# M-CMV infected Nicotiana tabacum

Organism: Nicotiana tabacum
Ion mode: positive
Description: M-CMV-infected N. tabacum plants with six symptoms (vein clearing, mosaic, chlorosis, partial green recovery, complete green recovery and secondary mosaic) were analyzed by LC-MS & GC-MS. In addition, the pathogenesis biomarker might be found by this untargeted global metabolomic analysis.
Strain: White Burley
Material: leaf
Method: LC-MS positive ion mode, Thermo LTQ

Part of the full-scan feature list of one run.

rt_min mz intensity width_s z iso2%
4.79 477.4 1.0e4 7 - -
4.79 692.7 9.3e3 3 - -
4.79 560.4 9.1e3 3 - -
4.80 272.3 1.6e4 3 - -
4.80 978.2 1.1e4 4 - -
4.80 918.7 8.9e3 5 - -
4.81 214.3 4.7e4 2 - -
4.81 851.1 2.8e4 2 1 -
4.81 909.7 1.8e4 2 - -
4.81 494.5 1.3e4 5 - -
4.81 190.2 1.3e4 19 - -
4.81 983.1 1.3e4 4 - -
4.81 915.8 1.0e4 3 - -
4.81 359.3 1.9e4 6 - -
4.81 669.6 1.8e4 5 - -
4.81 545.6 1.5e4 5 - -
4.81 879.4 1.4e4 3 - -
4.81 582.4 1.3e4 2 - -
4.81 932.9 1.3e4 3 - -
4.81 577.5 1.2e4 3 - -
4.81 518.4 1.2e4 6 - -
4.81 999.6 1.1e4 7 - -
4.82 361.5 3.4e4 3 - -
4.82 588.2 3.0e4 3 - -
4.82 454.3 2.2e4 3 - -
4.82 386.4 1.2e4 5 - -
4.82 233.2 1.2e4 12 - -
4.82 673.4 1.2e4 3 - -
4.82 874.6 1.1e4 3 - -
4.82 986.8 1.1e4 3 - -
4.82 308.5 1.0e4 8 - -
4.82 995.0 1.0e4 2 1 -
4.82 497.5 8.9e3 10 - -
4.83 678.8 5.6e4 2 1 -
4.83 213.2 4.8e4 2 - -
4.83 880.4 3.1e4 3 - -
4.83 293.3 2.9e4 3 - -
4.83 373.3 2.6e4 3 - -
4.83 454.0 2.2e4 4 - -
4.83 984.4 2.1e4 2 1 -
4.83 459.5 2.0e4 3 - -
4.83 701.4 1.8e4 3 - -
4.83 383.3 1.7e4 2 - -
4.83 642.5 1.3e4 1 - -
4.83 885.8 1.2e4 7 - -
4.83 895.3 1.1e4 3 - -
4.83 382.4 1.1e4 6 - -
4.83 888.7 1.1e4 7 - -
4.83 643.7 9.5e3 2 - -
4.83 610.4 1.5e4 5 - -
4.84 505.4 3.2e4 2 1 -
4.84 504.4 1.9e4 3 - -
4.84 882.3 1.3e4 10 - -
4.84 490.7 1.0e4 5 - -
4.84 435.3 9.6e3 6 - -
4.85 268.2 5.1e4 3 - -
4.85 240.3 5.1e4 2 - -
4.85 429.3 3.9e4 1 1 -
4.85 500.2 2.2e4 2 - -
4.85 691.6 1.8e4 3 - -
4.85 241.2 1.5e4 5 - -
4.85 733.9 8.9e3 6 - -
4.85 273.2 2.4e4 2 - -
4.85 464.1 1.7e4 3 - -
4.85 496.6 1.2e4 4 - -
4.86 92.3 1.5e4 3 - -
4.87 593.5 3.7e4 3 1 -
4.87 334.3 1.7e4 4 - -
4.87 191.2 1.3e4 6 - -
4.87 465.4 1.2e4 3 - -
4.87 686.0 1.0e4 2 - -
4.87 579.2 1.0e4 3 - -
4.87 455.4 5.3e4 3 - -
4.87 363.4 4.7e4 3 1 -
4.87 411.4 1.0e4 15 - -
4.87 540.5 1.0e4 5 - -
4.88 509.3 2.5e4 3 1 -
4.88 541.2 1.6e4 3 - -
4.89 250.3 5.0e4 2 1 -
4.89 299.3 1.9e4 2 - -
4.89 581.5 1.5e4 2 - -
4.89 521.4 1.4e4 9 - -
4.89 294.7 1.2e4 4 - -
4.89 178.1 1.1e4 11 - -
4.89 445.4 1.0e4 8 - -
4.89 666.3 1.0e4 11 - -
4.89 568.6 9.2e3 4 - -
4.89 522.4 9.1e3 5 - -
4.89 739.1 8.9e3 3 - -
4.90 731.7 1.3e4 3 - -
4.90 477.5 1.2e4 3 - -
4.90 433.3 1.1e4 3 - -
4.90 584.9 9.8e3 3 - -
4.90 907.4 9.6e3 3 - -
4.90 585.7 9.5e3 3 - -
4.90 331.3 2.7e4 2 - -
4.90 332.4 1.5e4 3 - -
4.90 500.6 9.5e3 3 - -
4.91 377.4 5.4e4 3 1 -
4.91 588.2 3.9e4 2 - -
4.91 964.9 1.3e4 3 - -
4.91 734.5 1.1e4 3 - -
4.92 531.6 1.9e4 2 - -
4.92 615.5 1.7e4 7 - -
4.92 315.4 1.0e4 6 - -
4.92 466.2 9.4e3 3 - -
4.93 322.2 3.8e4 2 - -
4.93 223.1 3.3e4 2 - -
4.93 340.3 2.9e4 2 - -
4.93 413.4 1.6e4 9 - -
4.93 523.4 1.5e4 2 - -
4.93 193.1 1.4e4 6 - -
4.93 300.5 1.1e4 5 - -
4.93 529.5 3.5e4 5 1 -
4.93 286.5 3.0e4 5 - -
4.93 524.2 1.3e4 4 - -
4.93 194.2 1.2e4 14 - -
4.93 320.4 1.1e4 7 - -
4.94 372.2 5.0e4 5 - -
4.94 319.3 2.1e4 3 - -
4.94 729.4 1.6e4 3 - -
4.94 416.3 1.1e4 3 - -
4.94 586.3 1.1e4 6 - -
4.94 642.6 1.0e4 4 - -
4.94 447.4 1.0e4 4 - -
4.94 762.8 3.4e4 2 1 -
4.94 313.3 2.8e4 2 - -
4.94 127.1 1.7e4 25 - -
4.94 379.4 1.5e4 5 - -
4.94 419.3 1.2e4 2 - -
4.94 458.4 1.2e4 2 - -
4.94 595.5 1.1e4 12 - -
4.94 522.1 1.1e4 5 - -
4.94 731.0 1.1e4 3 - -
4.94 460.5 1.1e4 14 - -
4.94 478.4 1.1e4 10 - -
4.94 408.3 9.8e3 9 - -
4.94 620.3 9.2e3 6 - -
4.95 387.5 5.3e4 3 - -
4.95 450.3 3.1e4 2 - -
4.95 347.6 2.6e4 5 - -
4.95 455.4 2.5e4 3 - -
4.95 418.3 2.0e4 3 - -
4.95 375.4 1.9e4 4 - -
4.95 451.4 1.7e4 3 - -
4.95 536.2 1.5e4 2 - -
4.95 778.1 1.5e4 1 - -
4.95 417.4 1.3e4 4 - -
4.95 446.2 1.1e4 2 - -
4.95 611.4 1.1e4 16 - -
4.95 432.4 1.1e4 6 - -
4.95 685.4 9.7e3 5 - -
4.95 761.6 9.3e3 5 - -
4.96 588.3 4.3e4 3 1 -
4.96 999.7 3.8e4 2 - -
4.96 403.4 2.3e4 4 - -
4.96 779.1 2.3e4 3 - -
4.96 247.3 1.9e4 2 - -
4.96 686.5 1.5e4 2 - -
4.96 538.2 1.3e4 3 - -
4.96 518.4 1.0e4 9 - -
4.96 633.4 1.0e4 6 - -
4.96 612.1 9.5e3 4 - -
4.96 453.3 9.4e3 5 - -
4.96 562.6 9.3e3 5 - -
4.97 734.2 3.3e4 2 1 -
4.97 355.4 2.8e4 4 - -
4.97 359.3 2.8e4 4 - -
4.97 739.6 2.8e4 2 1 26
4.97 277.3 2.2e4 2 - -
4.97 763.2 1.9e4 2 - -
4.97 368.3 1.7e4 3 - -
4.97 653.6 1.6e4 4 1 -
4.97 555.5 1.6e4 3 - -
4.97 346.5 5.0e4 2 - -
4.97 396.3 2.1e4 5 - -
4.97 543.5 2.0e4 3 - -
4.97 880.2 1.3e4 7 1 -
4.97 522.6 1.2e4 6 - -
4.97 219.2 1.2e4 13 - -
4.97 475.6 1.0e4 6 - -
4.97 591.5 9.2e3 12 - -
4.97 528.7 9.0e3 4 - -
4.98 525.5 2.6e4 5 - -
4.98 542.3 1.8e4 3 - -
4.98 617.5 1.7e4 3 1 -
4.98 242.3 1.7e4 2 - -
4.98 350.4 1.4e4 5 - -
4.98 424.5 1.1e4 4 - -
4.98 438.3 1.1e4 3 - -
4.98 308.3 9.9e3 12 - -
4.98 253.3 9.3e3 13 - -
4.98 655.7 9.1e3 5 - -
4.98 463.4 9.1e3 14 - -
4.98 248.2 8.9e3 3 - -
4.99 569.5 3.2e4 2 1 26
4.99 857.8 2.5e4 1 - -
4.99 804.6 2.0e4 3 - -
4.99 443.4 1.9e4 3 - -
4.99 258.3 1.5e4 3 - -
